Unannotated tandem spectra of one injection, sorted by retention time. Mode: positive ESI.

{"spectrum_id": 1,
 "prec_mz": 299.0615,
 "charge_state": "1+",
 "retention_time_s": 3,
 "data": [[299.0628, 100], [285.0272, 70], [221.7573, 42], [268.9982, 22], [73.0473, 22], [91.0575, 17], [135.9061, 15]]}

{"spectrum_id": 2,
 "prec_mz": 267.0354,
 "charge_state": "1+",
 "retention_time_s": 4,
 "data": [[73.0474, 100], [91.0579, 94], [229.0019, 27], [252.9837, 25], [267.0323, 21], [265.0197, 19], [251.0042, 13], [227.0228, 12], [190.0361, 11], [84.0360, 10], [234.1791, 9]]}

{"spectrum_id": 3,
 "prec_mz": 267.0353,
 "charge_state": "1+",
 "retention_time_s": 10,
 "data": [[91.0579, 100], [73.0475, 85], [229.0011, 37], [252.9822, 28], [223.1006, 24], [267.0325, 22], [265.0193, 21]]}

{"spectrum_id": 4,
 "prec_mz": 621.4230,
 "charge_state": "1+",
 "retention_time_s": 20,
 "data": [[74.0970, 100], [183.1622, 50], [185.1592, 12], [147.1848, 7], [303.3508, 3], [133.8518, 2], [303.3168, 2], [109.9192, 2], [68.9005, 2], [349.1095, 2], [278.7963, 2]]}

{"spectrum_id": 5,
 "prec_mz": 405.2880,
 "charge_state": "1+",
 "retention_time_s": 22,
 "data": [[74.0970, 100], [218.2788, 19], [218.2517, 11], [185.1593, 9], [303.3271, 7], [147.1852, 7], [200.2074, 5], [338.1176, 5], [282.8010, 5], [174.1259, 5], [61.9318, 4], [88.1004, 4]]}

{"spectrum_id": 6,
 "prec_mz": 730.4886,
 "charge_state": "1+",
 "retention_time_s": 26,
 "data": [[74.0970, 100], [183.1623, 88], [216.9964, 26], [185.1587, 16], [217.0229, 12], [147.1854, 9], [303.3319, 9], [294.2246, 5], [456.4577, 4], [334.1119, 4], [456.7856, 4], [292.2281, 4], [451.4828, 4], [431.9472, 4], [473.2697, 4]]}

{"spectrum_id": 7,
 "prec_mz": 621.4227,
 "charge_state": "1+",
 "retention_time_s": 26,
 "data": [[74.0970, 100], [183.1622, 50], [185.1583, 13], [147.1849, 10], [604.7339, 4], [375.0865, 4], [556.6562, 4], [382.0555, 3]]}

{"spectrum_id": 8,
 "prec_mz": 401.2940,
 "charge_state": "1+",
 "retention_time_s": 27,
 "data": [[74.0970, 100], [183.1621, 12], [217.2360, 11], [147.1854, 5], [303.3196, 3], [217.2103, 3], [57.0705, 3]]}

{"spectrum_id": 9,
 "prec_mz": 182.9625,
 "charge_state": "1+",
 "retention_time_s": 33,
 "data": [[162.9937, 100], [134.9989, 54], [153.0094, 35], [116.9885, 17], [144.9832, 13], [172.9781, 10], [98.9781, 6], [160.0818, 3], [126.9728, 3], [113.9639, 3], [86.9932, 3], [105.0037, 2], [68.9828, 2], [154.9673, 2], [104.0196, 2], [160.0640, 2], [178.0743, 1], [131.9743, 1], [178.0923, 1]]}

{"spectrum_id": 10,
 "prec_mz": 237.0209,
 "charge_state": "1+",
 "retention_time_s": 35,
 "data": [[190.9887, 100], [80.9484, 79], [213.9508, 76], [82.9455, 59], [136.0010, 34], [117.9907, 33], [119.9882, 22], [137.9987, 21], [231.9215, 17], [212.9493, 17], [162.9940, 9], [185.9564, 8], [99.9802, 8], [214.0046, 8], [101.9777, 6], [172.9793, 5], [212.9286, 4], [112.0148, 4], [148.0942, 4]]}

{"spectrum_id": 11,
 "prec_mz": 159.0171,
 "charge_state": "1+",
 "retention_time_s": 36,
 "data": [[136.0011, 100], [117.9907, 78], [99.9803, 21], [154.0117, 15], [58.9541, 13], [159.0171, 5], [141.0064, 2], [118.0353, 2], [136.0457, 2], [76.9650, 2], [94.9755, 1], [64.0166, 1]]}

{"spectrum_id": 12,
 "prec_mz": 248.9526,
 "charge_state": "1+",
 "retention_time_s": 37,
 "data": [[202.9206, 100], [220.9313, 74], [128.0195, 49], [225.9364, 36], [130.0168, 32], [96.9222, 24], [243.9471, 23], [146.0300, 11], [110.0088, 8], [148.0269, 7], [82.9451, 7], [80.9482, 7], [86.9931, 6], [238.9414, 6], [112.0066, 5], [68.9827, 5], [105.0033, 5], [184.9100, 4], [88.9908, 4], [100.0243, 4], [102.0224, 3], [201.9234, 3], [129.0209, 3], [89.9100, 2], [219.9330, 2], [54.9552, 2], [82.0138, 2], [107.0007, 2]]}

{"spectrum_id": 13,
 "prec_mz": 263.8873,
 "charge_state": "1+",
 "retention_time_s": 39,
 "data": [[64.0165, 100], [80.9485, 11], [82.9453, 7], [258.8809, 4], [114.1208, 3], [171.0191, 2], [83.0751, 2]]}

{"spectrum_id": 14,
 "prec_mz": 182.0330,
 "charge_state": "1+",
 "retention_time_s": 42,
 "data": [[136.0011, 100], [117.9907, 85], [99.9803, 22], [58.9540, 11], [159.0171, 11], [141.0065, 6], [102.0221, 2], [120.0325, 2], [76.9650, 1], [163.9375, 1], [94.9754, 1]]}

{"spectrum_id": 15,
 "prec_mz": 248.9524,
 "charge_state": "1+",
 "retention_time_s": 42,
 "data": [[202.9206, 100], [220.9312, 73], [128.0195, 55], [225.9366, 40], [130.0167, 27], [243.9473, 23], [96.9222, 20], [146.0297, 14], [211.9529, 9], [110.0090, 8], [80.9484, 8], [148.0268, 7], [238.9420, 6], [184.9103, 6], [68.9827, 6], [82.9454, 5], [86.9931, 5], [112.0068, 5], [129.0206, 5], [100.0248, 5], [105.0036, 4], [201.9241, 4], [82.0141, 3], [70.9805, 3], [88.9907, 3], [219.9340, 3], [107.0010, 2], [102.0220, 2]]}

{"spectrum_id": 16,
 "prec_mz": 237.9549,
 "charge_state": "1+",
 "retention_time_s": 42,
 "data": [[200.9233, 100], [218.9339, 82], [128.0195, 63], [82.9455, 62], [80.9484, 61], [223.9392, 27], [146.0298, 17], [136.0014, 14], [232.9227, 13], [117.9906, 12], [118.9921, 11], [137.0021, 11], [137.9981, 10], [119.9877, 9], [130.0167, 8], [86.9931, 8], [68.9829, 8], [110.0089, 8], [138.9997, 7], [99.9803, 6], [64.0164, 6], [182.9137, 6], [105.0036, 5], [222.2033, 5], [120.9886, 4], [84.9603, 4], [82.0143, 4], [100.0246, 4]]}

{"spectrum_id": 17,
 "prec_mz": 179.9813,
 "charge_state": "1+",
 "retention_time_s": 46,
 "data": [[100.0248, 100], [118.0352, 49], [82.0144, 33], [179.9811, 30], [174.9761, 6], [156.9650, 3], [58.9988, 2], [161.9400, 1], [161.9707, 1], [157.0181, 1]]}

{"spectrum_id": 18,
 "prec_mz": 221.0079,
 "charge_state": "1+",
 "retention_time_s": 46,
 "data": [[197.9919, 100], [100.0248, 50], [179.9812, 50], [118.0352, 25], [82.0144, 19], [80.9486, 10], [91.0580, 8], [136.0458, 6], [216.0024, 5], [64.0166, 5], [73.0475, 5], [221.0080, 5], [197.9706, 3], [126.8955, 3], [82.9454, 3], [202.9987, 3], [82.0196, 2], [151.9554, 2], [133.9688, 2], [121.9548, 2], [55.0623, 2], [161.9718, 2], [77.9199, 2], [124.8978, 2], [55.0662, 2]]}

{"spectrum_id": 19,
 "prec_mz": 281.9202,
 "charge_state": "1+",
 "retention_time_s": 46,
 "data": [[64.0164, 100], [80.9485, 12], [276.8985, 4], [128.0200, 4], [164.9208, 4], [201.9298, 4], [66.0551, 3], [85.9874, 3], [98.0051, 3]]}

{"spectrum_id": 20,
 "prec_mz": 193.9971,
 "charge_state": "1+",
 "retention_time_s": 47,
 "data": [[100.0248, 100], [118.0352, 51], [179.9812, 40], [82.0144, 32], [96.9956, 15], [74.0969, 13], [188.9914, 12], [113.9639, 11], [176.1099, 6], [91.0244, 6], [131.9745, 5], [170.9804, 3], [179.9517, 3], [72.9375, 3], [109.0348, 3], [78.9853, 3], [174.9761, 3], [94.0508, 2], [181.9959, 2], [161.9390, 2], [125.1045, 2], [73.0142, 2], [116.0294, 2]]}

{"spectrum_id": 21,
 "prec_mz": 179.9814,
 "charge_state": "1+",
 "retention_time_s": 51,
 "data": [[100.0247, 100], [118.0351, 51], [179.9811, 32], [82.0143, 30], [174.9754, 5], [162.0908, 4], [156.9651, 3], [134.0965, 2], [58.9988, 2], [121.0888, 2], [123.0406, 1], [141.0508, 1], [107.0735, 1], [128.0195, 1], [120.0807, 1]]}

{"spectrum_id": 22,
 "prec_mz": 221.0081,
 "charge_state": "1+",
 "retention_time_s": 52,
 "data": [[197.9919, 100], [179.9811, 55], [100.0248, 47], [118.0352, 24], [82.0144, 21], [91.0581, 14], [73.0472, 8], [203.1175, 7], [136.0457, 5], [176.1058, 5], [203.0818, 4], [178.1590, 4], [216.0015, 4], [58.0657, 4], [81.0700, 4], [71.0493, 4], [197.9708, 3], [202.9956, 3], [57.0341, 2], [177.1015, 2], [98.0964, 2], [193.0968, 2], [177.1370, 2], [135.0917, 2], [196.8833, 2], [68.8895, 2]]}

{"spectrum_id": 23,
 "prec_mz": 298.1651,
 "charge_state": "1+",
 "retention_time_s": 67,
 "data": [[298.1638, 100], [74.0970, 11], [124.0756, 7], [280.1259, 7], [88.0397, 7], [222.8466, 7], [234.0752, 5], [206.0807, 5], [142.0866, 5], [280.1569, 4], [145.1014, 4], [231.9097, 4], [194.0783, 4], [50.9160, 3], [70.9314, 3]]}

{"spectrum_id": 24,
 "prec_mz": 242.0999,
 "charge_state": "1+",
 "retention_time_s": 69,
 "data": [[242.0984, 100], [218.9835, 23], [182.1177, 11], [224.1624, 9], [74.0969, 7], [190.9871, 6], [154.0861, 5]]}

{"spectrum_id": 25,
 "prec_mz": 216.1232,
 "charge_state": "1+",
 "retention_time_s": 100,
 "data": [[216.1218, 100], [154.1227, 18], [83.0497, 9], [111.0444, 8], [170.0814, 7], [129.0542, 6], [55.0548, 6], [198.0750, 6], [124.0752, 4], [142.0860, 4], [67.0546, 4], [85.0650, 3], [151.9377, 3], [100.0755, 3], [88.0760, 3], [128.0708, 3], [84.0449, 2], [95.0495, 2], [70.0658, 2], [156.0648, 2], [144.0651, 2], [126.0548, 2], [133.9280, 2], [198.1105, 2], [69.0700, 2], [81.0699, 2], [114.0914, 2], [58.8874, 1]]}

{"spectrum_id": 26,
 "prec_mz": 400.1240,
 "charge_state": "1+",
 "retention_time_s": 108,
 "data": [[74.0971, 100], [57.0706, 15], [318.0984, 7], [382.1148, 7], [303.3228, 6], [185.0956, 5], [336.1107, 5], [138.0544, 5], [304.0841, 5], [301.1067, 5], [102.8651, 5], [85.0289, 4], [179.0704, 4], [110.0606, 4], [140.8901, 4]]}

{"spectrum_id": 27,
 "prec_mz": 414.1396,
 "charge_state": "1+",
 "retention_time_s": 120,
 "data": [[74.0970, 100], [57.0706, 10], [333.0957, 8], [378.1190, 7], [401.1079, 5], [216.8480, 5], [234.0755, 5], [227.0665, 5], [303.3364, 5], [307.9752, 4], [66.9688, 4]]}

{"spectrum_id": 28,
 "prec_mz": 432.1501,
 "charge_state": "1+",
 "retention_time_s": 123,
 "data": [[74.0970, 100], [57.0707, 9], [333.0968, 8], [239.9200, 6], [189.8502, 6], [174.0507, 6], [182.1747, 6], [305.1008, 6], [211.8474, 6], [72.9344, 6]]}

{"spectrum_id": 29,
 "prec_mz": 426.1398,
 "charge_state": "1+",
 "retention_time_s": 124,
 "data": [[74.0970, 100], [57.0705, 12], [372.1151, 5], [127.0384, 5], [408.1317, 5], [145.1456, 5], [208.1451, 5], [390.1181, 5], [52.9595, 4], [63.0120, 4]]}

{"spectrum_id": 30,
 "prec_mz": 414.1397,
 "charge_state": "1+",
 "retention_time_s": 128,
 "data": [[74.0970, 100], [57.0706, 12], [361.0915, 6], [379.1011, 6], [350.1256, 5], [147.0812, 5], [333.0978, 4], [243.1011, 4], [332.1169, 4], [171.1009, 4], [410.1208, 4], [303.3238, 4], [396.1356, 4], [121.1511, 4], [167.0889, 4]]}

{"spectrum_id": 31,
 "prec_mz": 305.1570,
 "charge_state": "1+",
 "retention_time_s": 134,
 "data": [[305.1525, 100], [287.0989, 10], [213.0905, 10], [287.1389, 9], [185.0959, 8], [259.1011, 7], [219.9078, 5], [216.1019, 5], [157.1009, 5], [159.0808, 5], [273.1223, 5], [189.0906, 5], [219.8832, 5], [203.1061, 5], [173.0955, 5], [244.0969, 5], [199.0747, 5], [217.0851, 5], [269.0889, 5], [150.0542, 4], [74.0970, 4], [277.1158, 4], [143.0840, 4], [145.1019, 4], [119.0855, 4], [159.1171, 4], [122.0602, 4], [187.0760, 4]]}

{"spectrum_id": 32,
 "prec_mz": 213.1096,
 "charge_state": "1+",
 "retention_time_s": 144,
 "data": [[213.1093, 100], [185.0957, 14], [138.0372, 11], [129.0698, 9], [142.0776, 9], [167.0693, 9], [149.0961, 7], [157.1012, 7], [153.0539, 7], [88.0759, 7], [167.0838, 6], [195.0813, 6], [169.0999, 6], [157.0649, 6], [177.0904, 6], [125.0597, 5], [95.0856, 5], [83.0489, 5], [139.0753, 5], [107.0493, 5], [111.0445, 5], [185.0592, 5], [95.0499, 5], [93.0703, 5], [79.0549, 5], [128.0609, 5], [195.1003, 5], [141.0693, 5]]}

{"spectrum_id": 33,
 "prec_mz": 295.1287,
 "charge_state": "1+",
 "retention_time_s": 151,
 "data": [[295.1277, 100], [277.1161, 43], [175.0749, 31], [203.1067, 29], [138.0907, 27], [231.1021, 26], [232.0961, 25], [133.1007, 24], [277.1530, 23], [189.0903, 23], [249.1210, 22], [161.0952, 22], [250.1425, 21], [203.0697, 21], [189.0543, 20], [263.1376, 19], [159.0806, 19], [145.1010, 19], [105.0697, 18], [149.0962, 18], [147.0797, 17], [131.0856, 16], [206.1169, 16], [107.0855, 16], [278.1016, 16], [119.0853, 16], [163.0747, 16], [124.0755, 15]]}

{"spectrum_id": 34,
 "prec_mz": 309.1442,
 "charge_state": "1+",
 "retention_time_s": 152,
 "data": [[309.1431, 100], [291.1319, 30], [221.1290, 25], [264.1221, 23], [291.0943, 21], [138.0911, 17], [217.0847, 17], [263.0914, 16], [249.1220, 16], [175.0743, 16], [189.0909, 16], [203.0695, 15], [175.1115, 14], [245.0819, 14], [246.1112, 14], [292.1170, 13], [159.0801, 13], [173.0957, 13], [176.1064, 13], [147.0798, 12], [161.0954, 12], [105.0699, 12], [203.1067, 12], [263.1368, 12], [177.0908, 11], [124.0755, 11], [153.0540, 11], [171.0801, 10]]}

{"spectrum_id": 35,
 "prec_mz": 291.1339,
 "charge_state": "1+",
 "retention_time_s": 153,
 "data": [[291.1328, 100], [274.1079, 12], [273.1190, 10], [273.0846, 10], [145.1013, 8], [187.0862, 7], [157.1010, 7], [185.0956, 7], [245.1210, 7], [246.1115, 7], [203.1060, 6], [159.1169, 6], [159.0802, 6], [231.1020, 6], [227.1079, 6], [121.0647, 5], [230.1174, 5], [173.0965, 5], [245.0812, 5], [143.0854, 5], [171.0804, 5], [217.0855, 5], [189.0908, 5], [175.0753, 4], [203.0697, 4], [213.0899, 4], [217.1221, 4], [273.0523, 4]]}

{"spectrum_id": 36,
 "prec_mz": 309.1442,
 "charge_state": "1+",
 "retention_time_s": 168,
 "data": [[309.1430, 100], [217.0849, 44], [291.1320, 36], [264.1228, 35], [159.0800, 32], [140.1066, 30], [218.0495, 29], [189.0909, 29], [203.0694, 29], [175.0753, 27], [292.1178, 27], [147.0804, 27], [173.0962, 26], [277.1184, 25], [245.0812, 25], [145.1009, 24], [199.0747, 24], [263.1367, 24], [201.0911, 22], [175.1116, 22], [105.0701, 21], [119.0854, 19], [157.1012, 19], [143.0853, 19], [245.1180, 18], [263.0954, 18], [291.0918, 18], [217.1226, 18]]}

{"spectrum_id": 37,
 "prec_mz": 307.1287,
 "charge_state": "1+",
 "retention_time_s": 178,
 "data": [[307.1258, 100], [289.1149, 43], [173.0963, 38], [215.1057, 38], [140.0708, 35], [201.0899, 32], [218.8272, 27], [145.1014, 25], [261.1165, 25], [124.0761, 25], [289.1549, 23], [187.0750, 22], [170.0810, 22], [243.1031, 21], [159.0804, 20], [161.0959, 19], [143.0856, 19], [187.1121, 18], [219.1013, 18], [189.0909, 17], [133.0647, 17], [215.0701, 17], [218.1168, 16], [119.0858, 16], [175.0757, 15], [199.1107, 15], [157.1008, 15], [69.0342, 15]]}

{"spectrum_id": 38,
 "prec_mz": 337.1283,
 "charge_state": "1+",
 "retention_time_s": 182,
 "data": [[138.0913, 100], [319.1268, 63], [189.0912, 52], [245.1161, 51], [227.1058, 51], [231.1008, 49], [213.0907, 49], [273.1143, 48], [217.0862, 48], [291.1318, 46], [185.0961, 46], [74.0970, 46], [203.0711, 44], [173.0961, 44], [159.0805, 42], [175.1118, 41], [199.0752, 40], [171.0801, 40], [161.0964, 39], [255.1023, 38], [201.0912, 37], [203.1067, 37], [157.1013, 37], [187.1119, 35], [143.0855, 35], [110.0603, 34], [301.1519, 34], [190.1231, 34]]}

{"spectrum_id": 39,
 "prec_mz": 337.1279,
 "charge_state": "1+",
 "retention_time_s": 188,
 "data": [[319.1235, 100], [273.1127, 81], [291.1268, 77], [245.1172, 73], [157.1012, 67], [173.0961, 65], [161.0961, 58], [203.1057, 58], [74.0971, 57], [227.1067, 55], [145.1010, 55], [231.0993, 54], [189.0901, 53], [213.0910, 51], [199.1111, 50], [185.0961, 47], [217.0855, 47], [175.0751, 46], [109.0649, 46], [159.1167, 44], [187.1116, 43], [143.0857, 42], [201.0908, 41], [171.0800, 40], [219.2534, 40], [187.0750, 40], [159.0804, 39], [175.1118, 39]]}

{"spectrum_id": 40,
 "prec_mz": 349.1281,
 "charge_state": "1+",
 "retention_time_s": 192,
 "data": [[349.1322, 100], [215.1060, 44], [303.1239, 44], [257.1174, 43], [331.1219, 42], [285.1135, 39], [243.1006, 38], [239.1062, 33], [74.0972, 31], [173.0960, 30], [229.1219, 30], [213.0909, 29], [185.0960, 28], [197.0959, 27], [201.0909, 27], [157.1013, 26], [229.0865, 26], [199.1118, 26], [213.1263, 26], [211.1115, 25], [225.0912, 24], [159.0808, 24], [143.0855, 23], [187.1117, 22], [155.0855, 21], [171.0804, 21], [289.1134, 20], [241.1219, 20]]}

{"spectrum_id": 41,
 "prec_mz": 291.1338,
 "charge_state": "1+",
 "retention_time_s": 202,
 "data": [[124.0759, 100], [245.1288, 94], [291.1325, 55], [168.0657, 10], [157.1015, 9], [246.1129, 9], [273.1177, 9], [199.1113, 8], [185.0964, 8], [247.1454, 8], [227.1066, 8], [145.1012, 8], [203.1059, 8], [136.0759, 7], [173.0962, 7], [143.0857, 6], [171.1170, 6], [229.1318, 6], [228.1020, 6], [171.0804, 6], [159.1166, 6], [122.0598, 6], [231.1023, 5], [105.0700, 5], [189.0913, 5], [219.0624, 5], [161.0958, 5], [129.0701, 5]]}

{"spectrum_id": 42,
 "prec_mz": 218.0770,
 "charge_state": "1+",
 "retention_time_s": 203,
 "data": [[218.0795, 100], [194.9430, 35], [158.1541, 26], [200.0703, 25], [190.0863, 25], [199.9698, 24], [153.9370, 24], [190.1222, 22], [144.0896, 21], [172.0759, 19], [172.1203, 15], [173.0963, 13]]}

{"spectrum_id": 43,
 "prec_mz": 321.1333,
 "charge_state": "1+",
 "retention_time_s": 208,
 "data": [[229.1215, 100], [275.1300, 87], [201.0905, 83], [218.1965, 79], [257.1180, 76], [187.1122, 76], [215.1052, 75], [303.1284, 74], [171.1170, 71], [173.0954, 68], [229.0856, 65], [159.1166, 64], [159.0807, 62], [157.1011, 59], [145.1015, 56], [138.0911, 55], [213.0905, 54], [247.0972, 53], [185.0961, 53], [187.0752, 50], [189.0911, 48], [175.0759, 47], [161.0963, 46], [105.0702, 46], [211.1118, 46], [203.1061, 44], [147.0804, 43], [303.0884, 42]]}

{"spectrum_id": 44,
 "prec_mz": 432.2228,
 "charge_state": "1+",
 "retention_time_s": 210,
 "data": [[74.0971, 100], [57.0705, 12], [220.0933, 7], [333.1317, 4], [243.1040, 3], [351.1424, 3], [414.1679, 3], [131.0855, 3], [143.0842, 3], [66.9782, 2], [109.0647, 2], [356.8544, 2], [277.1057, 2]]}

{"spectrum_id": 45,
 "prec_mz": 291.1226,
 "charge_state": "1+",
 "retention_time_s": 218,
 "data": [[199.1116, 100], [245.1190, 94], [185.0953, 90], [217.1214, 83], [227.1060, 83], [203.1054, 78], [157.1013, 76], [171.1162, 76], [145.1011, 73], [220.0256, 69], [161.0962, 65], [231.1023, 61], [143.0857, 59], [175.1117, 59], [131.0855, 58], [173.0964, 56], [159.0804, 56], [274.1072, 55], [159.1172, 54], [273.1183, 53], [199.0755, 51], [245.0816, 48], [203.0702, 47], [105.0703, 46], [201.0912, 46], [217.0865, 46], [133.1013, 44], [171.0807, 43]]}

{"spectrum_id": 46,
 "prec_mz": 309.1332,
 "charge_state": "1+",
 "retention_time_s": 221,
 "data": [[175.1116, 100], [245.1162, 87], [145.1013, 85], [203.1059, 79], [217.1212, 79], [189.0909, 79], [133.1018, 76], [161.0967, 75], [217.0849, 73], [291.1295, 71], [157.1017, 71], [159.0796, 68], [175.0752, 67], [147.0804, 65], [245.0805, 61], [263.1309, 57], [105.0701, 55], [173.0961, 54], [131.0856, 54], [159.1171, 53], [109.0650, 53], [147.1169, 50], [191.1067, 50], [83.0497, 47], [263.0921, 47], [199.1112, 47], [124.0761, 47], [121.0647, 46]]}

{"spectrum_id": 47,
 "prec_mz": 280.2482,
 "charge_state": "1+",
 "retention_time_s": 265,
 "data": [[74.0970, 100], [234.1134, 15], [57.0706, 9], [262.1087, 7], [189.1150, 6], [188.1076, 6], [190.1230, 5], [220.0969, 4], [178.0863, 3], [206.1178, 3], [124.0756, 3], [262.1429, 3], [216.1032, 2], [109.0647, 2], [234.1488, 2], [192.1033, 2], [174.0899, 2], [119.0865, 2], [244.0989, 2], [248.0938, 2], [93.0707, 2], [163.1121, 2], [202.0898, 2], [121.1012, 2], [99.0216, 2]]}

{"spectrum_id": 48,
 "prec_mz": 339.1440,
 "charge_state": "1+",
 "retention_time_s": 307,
 "data": [[339.1412, 100], [74.0970, 38], [187.1119, 33], [145.1016, 27], [215.1069, 26], [173.0956, 24], [275.1265, 24], [233.1165, 23], [191.1062, 22], [159.1164, 21], [109.0647, 21], [119.0856, 21], [201.1264, 20], [229.1217, 19], [171.1162, 19], [205.1221, 19], [303.1213, 19], [257.1163, 18], [293.1387, 18], [321.1340, 18], [219.1007, 18], [157.1007, 18], [261.1124, 18], [83.0496, 18], [189.1271, 17], [105.0698, 17], [201.0904, 17], [149.0961, 17]]}

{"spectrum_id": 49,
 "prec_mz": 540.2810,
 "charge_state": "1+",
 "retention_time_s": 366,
 "data": [[74.0970, 100], [217.8111, 12], [57.0707, 11], [217.8364, 4], [401.2293, 2], [385.2730, 2], [279.0422, 2]]}

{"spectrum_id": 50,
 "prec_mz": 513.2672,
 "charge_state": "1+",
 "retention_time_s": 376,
 "data": [[74.0970, 100], [513.2723, 74], [75.1003, 17], [57.0706, 16], [223.9677, 9], [145.1007, 7], [57.0280, 5]]}

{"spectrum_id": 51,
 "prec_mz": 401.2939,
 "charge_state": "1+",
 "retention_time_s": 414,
 "data": [[74.0970, 100], [183.1619, 10], [355.1886, 4], [81.0703, 4], [105.0701, 4], [383.1852, 4], [95.0858, 4], [183.1167, 4], [145.1007, 4], [341.1749, 3], [147.1853, 3], [83.0497, 3], [159.0794, 3], [107.0854, 3], [157.1010, 3], [303.3251, 3], [99.0436, 3], [185.1314, 3], [173.0972, 3], [209.1310, 3], [195.1166, 3], [95.0495, 3], [378.1828, 3], [121.1013, 3], [295.1669, 3]]}

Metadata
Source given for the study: environmental samples
MS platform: Q Exactive
Method: LC-MS/MS positive mode, Q Exactive
Setting: shipboard incubation experiment
Material: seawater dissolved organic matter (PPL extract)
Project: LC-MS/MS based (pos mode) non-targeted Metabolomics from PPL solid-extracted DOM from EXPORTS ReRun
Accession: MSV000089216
